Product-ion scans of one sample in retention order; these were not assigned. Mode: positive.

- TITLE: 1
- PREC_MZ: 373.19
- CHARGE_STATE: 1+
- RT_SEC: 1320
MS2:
327.1880:40  335.1889:999  336.2369:439  337.1612:82  355.1466:172
END

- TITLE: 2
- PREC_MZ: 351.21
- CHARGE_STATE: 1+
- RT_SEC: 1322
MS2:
277.1760:112  295.1125:246  297.1487:64  305.1318:32  315.0890:151
332.3759:51  333.0728:999
END

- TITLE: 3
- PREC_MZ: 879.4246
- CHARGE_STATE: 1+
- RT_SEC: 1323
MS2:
365.1547:362  424.1168:366  601.2156:595  751.1032:389  806.4985:376
840.4101:697  844.0201:999  860.7594:619  861.2770:360  877.8884:588
END

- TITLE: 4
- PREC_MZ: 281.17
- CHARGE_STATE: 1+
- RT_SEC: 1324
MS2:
149.0309:122  149.9894:198  150.9496:220  167.0103:275  167.9267:605
168.9943:999  179.0869:142  245.1843:81  249.0336:117  263.0883:420
END

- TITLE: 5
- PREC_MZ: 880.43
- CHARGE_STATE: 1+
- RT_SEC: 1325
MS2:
340.3509:562  437.7050:406  534.0643:999  546.9786:594  744.3464:646
766.5596:869  774.3740:249  804.3758:259  817.8932:599  862.3633:377
END

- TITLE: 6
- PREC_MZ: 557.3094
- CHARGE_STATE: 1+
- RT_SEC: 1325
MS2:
357.3105:169  429.3812:296  495.4393:179  513.3422:226  514.2917:187
521.0975:431  538.2327:291  538.9816:999  539.6650:170  540.3293:218
END

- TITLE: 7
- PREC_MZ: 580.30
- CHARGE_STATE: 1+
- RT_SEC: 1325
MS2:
301.1932:891  302.1851:999  517.0050:185  518.4388:85  544.3570:82
545.2114:119  552.5927:155  561.6959:217  562.2963:616  563.5043:122
END

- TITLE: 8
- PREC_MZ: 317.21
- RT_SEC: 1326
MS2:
148.9885:231  160.9896:93  163.0875:36  175.0755:273  189.0998:88
243.1457:35  253.1094:101  271.1739:999  281.1167:44  299.1064:261
END

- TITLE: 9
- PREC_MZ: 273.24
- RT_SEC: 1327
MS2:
211.0565:104  214.2525:93  227.1379:131  228.1955:80  228.9938:89
231.1348:171  232.1213:74  245.0710:124  255.1014:999  256.1713:89
END

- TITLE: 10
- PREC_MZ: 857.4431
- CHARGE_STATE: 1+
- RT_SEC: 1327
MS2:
579.2881:319  585.2015:261  588.1176:337  621.3167:579  623.9210:312
719.4579:256  729.2302:473  757.7407:459  813.4649:979  839.6255:999
END

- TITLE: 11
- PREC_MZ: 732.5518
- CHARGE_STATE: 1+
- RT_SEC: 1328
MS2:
259.2261:365  496.0465:292  600.1492:678  610.5784:288  696.3629:502
700.4734:538  701.3044:296  714.0811:999  715.0649:284  724.0077:496
END

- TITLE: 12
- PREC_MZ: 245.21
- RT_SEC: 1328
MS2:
163.0115:42  181.0656:164  185.0234:63  186.0863:42  188.9525:50
198.9993:999  203.0403:94  217.0831:39  227.0932:588  228.0840:89
END

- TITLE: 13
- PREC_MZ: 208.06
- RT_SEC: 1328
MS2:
151.1349:111  151.9604:214  162.0489:88  164.0355:164  166.0977:306
178.1146:178  179.9468:338  187.0738:90  189.9597:999  191.1303:250
END

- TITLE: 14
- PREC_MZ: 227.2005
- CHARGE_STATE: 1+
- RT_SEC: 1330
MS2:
163.1363:373  181.0552:999  191.1050:46  199.1024:75  209.0320:208
END

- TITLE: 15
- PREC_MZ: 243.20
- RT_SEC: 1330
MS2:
173.1948:42  183.0060:176  185.1945:42  197.0355:59  197.9753:47
201.0216:59  207.0266:161  214.9470:83  225.0371:999  225.9329:74
END

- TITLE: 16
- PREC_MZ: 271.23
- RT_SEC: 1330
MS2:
147.1723:49  210.8824:87  213.1357:69  215.2294:73  224.9716:101
229.1210:149  235.1941:285  243.2061:175  253.0681:999  254.1879:62
END

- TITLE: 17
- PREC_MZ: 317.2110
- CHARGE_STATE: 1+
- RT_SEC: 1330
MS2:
149.0232:111  149.9637:159  175.1455:116  176.1512:81  244.1123:77
254.2125:105  272.2209:999  272.9943:53  300.1902:499  301.2562:55
END

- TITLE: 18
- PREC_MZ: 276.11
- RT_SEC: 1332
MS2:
146.0018:201  160.0038:73  188.0522:212  202.1407:999  203.1106:41
216.0925:71  220.0571:977  258.1110:160  261.0557:95
END

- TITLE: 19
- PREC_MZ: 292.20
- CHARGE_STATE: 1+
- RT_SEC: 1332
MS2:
219.1460:164  249.1358:652  250.2016:999  274.0613:106
END

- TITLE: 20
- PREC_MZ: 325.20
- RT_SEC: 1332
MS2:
237.0044:243  265.2508:40  268.0788:50  269.0992:916  279.1674:72
289.1125:48  293.0957:999  307.0339:285  308.0539:44
END

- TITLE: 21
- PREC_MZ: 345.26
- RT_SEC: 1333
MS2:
217.1061:170  233.1144:129  251.1253:249  269.1161:999  279.3156:128
297.0550:772  299.1372:280  309.1375:145  315.1882:248  327.0406:431
END

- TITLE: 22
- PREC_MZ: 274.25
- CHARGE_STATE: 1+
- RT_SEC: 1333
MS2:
182.1594:106  198.1843:78  218.2140:79  226.1267:70  228.1973:152
229.1163:113  232.0333:145  246.1315:207  256.0521:999  257.0702:84
END

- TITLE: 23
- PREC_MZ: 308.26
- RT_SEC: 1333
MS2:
110.9905:40  130.0850:674  150.9836:56  179.0377:999  238.0007:59
262.9915:46  266.1767:61  272.1264:53  290.0754:539  291.0188:262
END

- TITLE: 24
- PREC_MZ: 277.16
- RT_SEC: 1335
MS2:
188.9575:73  202.1404:223  203.1329:479  217.2077:102  220.0491:183
221.0078:523  235.0887:206  259.0675:370  262.2228:93  277.1625:999
END

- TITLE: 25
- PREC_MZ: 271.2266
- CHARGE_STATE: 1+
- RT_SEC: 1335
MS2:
89.9165:999  198.1846:34  202.1564:40  216.0423:52  218.1428:65
226.2233:43  230.2579:82  236.1362:428  254.0516:704  255.0788:60
END

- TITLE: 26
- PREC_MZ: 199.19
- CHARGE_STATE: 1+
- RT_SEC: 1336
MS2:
83.0616:73  97.0536:77  121.9115:77  143.1650:87  153.1485:100
156.9830:163  163.0700:325  171.0249:131  181.0489:999  182.1512:55
END

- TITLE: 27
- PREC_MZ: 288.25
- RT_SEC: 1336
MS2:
214.2646:33  229.2593:39  235.1090:39  242.1680:34  243.2530:44
252.1584:47  253.0818:838  260.1963:30  270.1763:483  270.9914:999
END

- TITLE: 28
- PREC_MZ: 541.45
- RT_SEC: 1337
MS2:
235.1672:464  253.0942:435  271.1979:999  360.9395:133  413.2072:370
477.9978:134  479.0316:135  495.0865:185  523.0719:742  524.1393:462
END

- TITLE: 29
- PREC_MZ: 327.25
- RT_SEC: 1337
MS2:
263.1198:40  267.0983:57  281.2565:122  282.2509:46  283.3327:75
291.2449:82  295.2299:43  299.2157:40  309.1271:999
END

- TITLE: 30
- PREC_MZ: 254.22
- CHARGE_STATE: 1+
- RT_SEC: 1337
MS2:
148.1521:40  162.0233:34  194.2028:55  197.2259:43  198.1010:42
208.2194:42  212.0653:64  218.1256:178  236.1276:999  237.1489:90
END

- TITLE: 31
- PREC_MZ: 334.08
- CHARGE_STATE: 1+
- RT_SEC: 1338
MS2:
269.0713:134  271.2947:137  272.1179:255  277.2307:116  288.2092:279
297.1373:162  305.1133:136  306.0711:292  315.1871:566  316.0562:999
END

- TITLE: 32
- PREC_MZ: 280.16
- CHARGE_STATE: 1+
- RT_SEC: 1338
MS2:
148.9814:228  149.9132:374  166.9440:999  167.9376:856  234.2522:115
235.0854:92  236.1202:91  245.1502:162  262.1134:398  263.1972:344
END

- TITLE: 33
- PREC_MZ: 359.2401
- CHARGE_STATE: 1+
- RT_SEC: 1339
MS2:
184.9264:57  232.1025:58  285.2817:58  299.2561:64  313.2995:122
315.3218:108  321.2109:78  323.2336:127  341.0296:999  342.2492:102
END

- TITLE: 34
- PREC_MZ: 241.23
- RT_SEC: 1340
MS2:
129.1402:87  159.0968:76  185.0607:152  195.1397:74  197.1327:72
199.0337:268  205.0475:177  213.1802:199  223.0571:999  223.9474:120
END

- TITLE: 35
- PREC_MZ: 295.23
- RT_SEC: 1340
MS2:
149.0749:769  201.1236:75  231.1371:64  233.1864:55  235.0977:52
241.2406:51  251.0916:57  259.1316:226  267.2129:83  277.1171:999
END

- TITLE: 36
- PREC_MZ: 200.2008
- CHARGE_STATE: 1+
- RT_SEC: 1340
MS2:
73.9636:175  88.0098:999  88.9682:390  101.9573:712  102.9773:708
115.9917:264  144.9649:223  159.0839:423  173.0828:233  183.0678:278
END

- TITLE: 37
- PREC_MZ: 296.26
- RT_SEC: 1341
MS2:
148.9749:134  149.9941:233  236.2993:78  250.1310:113  250.9707:78
254.0830:102  260.1853:206  264.2650:111  278.1364:999  279.1588:252
END

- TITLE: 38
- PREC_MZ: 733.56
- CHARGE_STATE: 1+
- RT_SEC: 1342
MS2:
399.0596:601  537.5605:718  571.2952:558  605.4464:385  651.3140:361
671.4102:523  687.3414:649  689.5300:415  697.1681:471  714.9006:999
END

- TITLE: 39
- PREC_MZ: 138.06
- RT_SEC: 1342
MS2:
68.8831:37  82.1000:121  83.9426:160  95.8700:999  97.0243:396
110.0839:341  119.8945:343  121.0856:508
END

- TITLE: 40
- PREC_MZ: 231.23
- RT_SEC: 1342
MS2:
171.0546:203  175.1159:176  177.0944:106  187.1420:166  189.0364:357
190.2340:120  199.1760:173  202.0128:153  203.1601:597  213.0897:999
END

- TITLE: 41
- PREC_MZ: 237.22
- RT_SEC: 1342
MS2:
108.9501:80  122.9599:75  135.0176:73  149.0503:117  163.1406:73
177.0164:89  181.0620:80  191.1288:80  195.2162:83  219.1593:999
END

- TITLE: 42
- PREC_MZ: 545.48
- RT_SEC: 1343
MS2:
255.0815:782  385.2059:206  417.2144:243  465.2383:239  498.2352:207
500.1011:234  501.1160:205  510.2026:246  527.1086:999  528.2658:932
END

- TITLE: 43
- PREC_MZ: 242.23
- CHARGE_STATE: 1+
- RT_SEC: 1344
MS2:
137.9975:74  182.9903:61  194.0860:79  196.1326:144  198.0980:160
200.0893:192  210.1176:87  214.0623:207  224.1084:999  225.0470:217
END

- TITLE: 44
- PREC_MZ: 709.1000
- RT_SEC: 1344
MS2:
249.2696:397  501.2936:321  516.0574:470  635.5832:362  636.4766:379
637.5934:370  665.2170:400  665.9255:345  673.2255:774  691.2833:999
END

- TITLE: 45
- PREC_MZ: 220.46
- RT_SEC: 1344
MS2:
150.1186:246  162.1468:154  178.0116:286  178.9747:170  192.0643:195
193.1725:151  201.9958:999  203.0422:550  204.1031:151  205.0780:165
END

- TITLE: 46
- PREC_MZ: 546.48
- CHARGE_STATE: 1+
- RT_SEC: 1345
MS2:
255.2125:999  256.1939:655  387.4692:219  418.5155:256  482.9414:256
500.3487:246  501.2558:235  528.0232:840  528.6583:323  529.3510:570
END

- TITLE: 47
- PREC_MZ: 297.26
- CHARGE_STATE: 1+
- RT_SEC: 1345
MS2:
149.0887:66  238.0154:57  251.1247:112  255.1824:59  256.1728:105
261.2279:123  265.2136:69  269.1971:104  279.0516:999  280.1125:104
END

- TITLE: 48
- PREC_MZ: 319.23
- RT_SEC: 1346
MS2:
173.0780:43  239.0055:43  240.9627:46  255.1222:76  259.0784:42
273.1039:198  283.1570:115  287.3258:59  301.1270:999  302.1685:78
END

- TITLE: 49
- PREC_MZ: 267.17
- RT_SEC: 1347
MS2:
154.9051:332  207.1654:121  209.0566:54  210.8558:999  221.0763:216
225.1784:53  231.1339:151  239.2292:135  249.1218:858  250.0888:89
END

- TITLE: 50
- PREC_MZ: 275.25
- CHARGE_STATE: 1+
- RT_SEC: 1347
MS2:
207.0958:124  216.9452:94  220.1424:126  229.1670:110  230.9585:123
233.1257:129  239.2160:141  247.0604:228  257.0898:999  258.1954:188
END

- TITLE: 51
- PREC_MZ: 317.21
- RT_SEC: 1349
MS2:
175.0397:76  215.0889:117  243.1062:157  253.1843:226  257.0699:76
261.0842:109  271.1739:999  281.1248:163  289.2138:92  299.1368:738
END

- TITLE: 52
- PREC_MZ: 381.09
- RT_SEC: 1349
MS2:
235.1049:101  253.0666:106  267.1609:86  309.0771:125  321.2382:96
335.1556:123  345.2943:117  349.0302:140  362.1223:121  362.9911:999
END

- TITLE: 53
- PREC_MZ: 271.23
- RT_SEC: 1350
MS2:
211.0400:111  215.0970:108  217.1597:126  225.1058:147  227.0050:102
228.0927:82  229.1185:117  235.1689:566  253.0973:999  254.1251:101
END

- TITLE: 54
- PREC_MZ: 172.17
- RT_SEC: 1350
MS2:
59.9272:41  89.0581:59  90.0074:45  112.0301:50  115.9871:362
126.0044:62  130.1015:999  130.8875:35  154.1394:148
END

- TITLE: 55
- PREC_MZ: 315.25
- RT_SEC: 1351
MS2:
241.0335:85  251.2015:87  255.0984:77  269.2013:333  273.1226:46
279.0552:116  283.1701:132  287.1366:102  297.0732:999  298.2040:48
END

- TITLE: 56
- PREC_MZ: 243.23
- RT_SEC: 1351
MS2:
164.9999:50  186.9977:60  197.0076:81  200.9914:114  207.0478:144
215.1344:79  216.1372:68  225.0717:999  226.0322:112  234.1760:51
END

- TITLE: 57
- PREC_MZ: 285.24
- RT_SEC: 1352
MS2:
196.9831:56  211.0560:68  239.0862:64  242.1782:81  249.2642:180
253.1705:75  257.2435:159  267.1324:999  268.1414:49  270.1293:47
END

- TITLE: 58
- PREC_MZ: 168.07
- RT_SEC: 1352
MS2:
98.0599:61  109.0566:81  123.9587:124  125.0553:68  125.9156:999
135.9392:47  137.9348:238  140.1047:167  149.9739:441  150.8767:83
END

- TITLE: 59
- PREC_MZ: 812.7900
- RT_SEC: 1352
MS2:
548.0803:146  585.7388:130  695.0098:122  733.5419:127  752.1365:177
775.7858:339  776.4120:999  777.3151:499  781.0624:143  794.2353:825
END

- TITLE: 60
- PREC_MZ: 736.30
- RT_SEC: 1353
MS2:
388.7097:693  399.4560:999  450.0883:388  590.0325:398  605.0281:355
692.0014:492  693.7028:766  700.3414:447  701.0548:457  718.3045:632
END

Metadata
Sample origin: Spheciospongia vesparium
Instrument: 7T LTQ FT Ultra, Thermo Fisher Scientific
Method: reverse phase LC, positive ESI, FT-ICR
Material: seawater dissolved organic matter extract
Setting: near-shore hard bottom reef
Treatment: exhalent seawater
Title: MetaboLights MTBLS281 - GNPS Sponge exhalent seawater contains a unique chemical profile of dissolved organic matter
